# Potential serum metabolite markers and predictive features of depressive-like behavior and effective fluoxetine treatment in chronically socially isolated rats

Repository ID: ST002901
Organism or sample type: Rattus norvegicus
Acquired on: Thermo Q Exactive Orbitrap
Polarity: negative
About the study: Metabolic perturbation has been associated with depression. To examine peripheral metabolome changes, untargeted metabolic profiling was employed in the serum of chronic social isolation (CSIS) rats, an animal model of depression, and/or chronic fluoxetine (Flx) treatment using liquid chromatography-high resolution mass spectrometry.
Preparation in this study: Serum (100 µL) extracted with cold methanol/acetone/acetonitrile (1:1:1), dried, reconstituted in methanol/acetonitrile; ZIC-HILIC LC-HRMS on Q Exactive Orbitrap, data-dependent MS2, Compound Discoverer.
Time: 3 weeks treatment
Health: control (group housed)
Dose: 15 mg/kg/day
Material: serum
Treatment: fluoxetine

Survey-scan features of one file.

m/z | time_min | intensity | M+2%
86.0002 | 0.14 | 2.7e5 | -
75.0090 | 0.14 | 7.5e4 | -
66.0097 | 0.44 | 9.0e4 | -
83.0255 | 0.50 | 1.4e5 | -
89.0227 | 0.55 | 5.9e4 | -
66.0097 | 0.62 | 8.9e4 | -
353.2002 | 0.85 | 3.9e5 | -
397.2258 | 0.91 | 2.9e5 | -
231.0885 | 0.91 | 9.8e4 | -
141.0168 | 0.91 | 3.1e4 | -
267.1600 | 0.96 | 5.3e5 | -
162.9835 | 0.96 | 5.0e5 | -
110.9771 | 0.96 | 3.6e5 | -
195.1033 | 0.96 | 3.3e5 | -
283.1551 | 0.96 | 2.5e5 | -
377.1996 | 0.96 | 2.0e5 | -
79.9566 | 0.96 | 1.9e5 | -
183.1033 | 0.96 | 1.6e5 | -
92.0265 | 0.96 | 1.6e5 | -
213.1501 | 0.96 | 1.4e5 | -
121.0109 | 0.96 | 1.2e5 | -
118.0061 | 0.96 | 2.4e4 | -
87.0094 | 1.02 | 5.4e5 | -
153.0568 | 1.02 | 5.2e5 | -
158.0832 | 1.02 | 3.9e5 | -
157.0668 | 1.02 | 3.9e5 | -
167.0723 | 1.02 | 3.4e5 | -
132.8691 | 1.02 | 3.4e5 | -
121.0308 | 1.02 | 2.7e5 | -
231.9319 | 1.02 | 2.6e5 | -
145.0521 | 1.02 | 2.6e5 | -
134.8663 | 1.02 | 2.4e5 | -
477.3226 | 1.02 | 2.4e5 | -
255.1603 | 1.02 | 1.9e5 | -
377.2332 | 1.02 | 1.9e5 | -
161.0466 | 1.02 | 1.6e5 | -
237.1135 | 1.02 | 1.5e5 | -
128.0366 | 1.02 | 1.4e5 | -
327.2177 | 1.02 | 1.4e5 | -
187.0413 | 1.02 | 1.3e5 | -
123.0830 | 1.02 | 1.2e5 | -
169.0879 | 1.02 | 1.2e5 | -
211.1346 | 1.02 | 1.1e5 | -
435.2752 | 1.02 | 1.0e5 | -
89.0220 | 1.02 | 8.3e4 | -
194.0829 | 1.02 | 8.2e4 | -
139.1140 | 1.02 | 7.3e4 | -
155.0724 | 1.02 | 6.5e4 | -
178.8813 | 1.02 | 6.5e4 | -
127.0414 | 1.02 | 6.4e4 | -
122.0261 | 1.02 | 5.8e4 | -
151.0519 | 1.02 | 5.8e4 | -
193.0874 | 1.02 | 5.3e4 | -
403.1901 | 1.02 | 4.7e4 | -
885.5499 | 1.07 | 4.3e5 | -
66.0097 | 1.07 | 4.3e5 | -
126.9372 | 1.07 | 3.6e5 | -
118.9055 | 1.07 | 3.6e5 | -
116.9085 | 1.07 | 3.2e5 | -
92.0352 | 1.07 | 2.9e5 | -
291.0661 | 1.07 | 2.5e5 | -
201.8028 | 1.07 | 2.2e5 | -
128.9343 | 1.07 | 2.2e5 | -
96.0100 | 1.07 | 2.1e5 | -
75.0090 | 1.07 | 1.7e5 | -
131.0362 | 1.07 | 1.6e5 | -
857.5193 | 1.07 | 1.5e5 | -
100.9347 | 1.07 | 1.3e5 | -
120.9026 | 1.07 | 1.0e5 | -
206.9974 | 1.07 | 9.1e4 | -
144.0677 | 1.07 | 7.5e4 | -
198.0238 | 1.07 | 3.4e4 | -
134.8960 | 1.13 | 3.7e5 | -
146.9671 | 1.13 | 1.4e5 | -
183.0055 | 1.13 | 8.3e4 | -
204.1245 | 1.13 | 5.5e4 | -
161.9147 | 1.13 | 1.7e4 | -
133.9930 | 1.13 | 1.1e4 | -
311.2227 | 1.19 | 5.2e5 | -
256.0651 | 1.19 | 2.0e5 | -
281.0988 | 1.19 | 8.8e4 | -
138.0320 | 1.19 | 5.2e4 | -
254.0801 | 1.19 | 3.3e4 | -
261.0439 | 1.19 | 2.4e4 | -
430.1273 | 1.19 | 2.2e4 | -
422.0957 | 1.19 | 1.4e4 | -
181.0879 | 1.24 | 4.2e5 | -
281.0124 | 1.24 | 3.2e5 | -
185.0827 | 1.24 | 2.1e5 | -
359.2227 | 1.24 | 1.7e5 | -
219.1072 | 1.24 | 3.9e4 | -
221.0128 | 1.24 | 2.2e4 | -
118.0173 | 1.24 | 2.0e4 | -
271.2278 | 1.30 | 5.5e5 | -
159.1037 | 1.30 | 4.3e5 | -
195.0305 | 1.30 | 3.9e5 | -
171.0672 | 1.30 | 2.5e5 | -
116.9299 | 1.30 | 1.9e5 | -
179.0722 | 1.30 | 1.7e5 | -
240.9895 | 1.30 | 1.6e5 | -
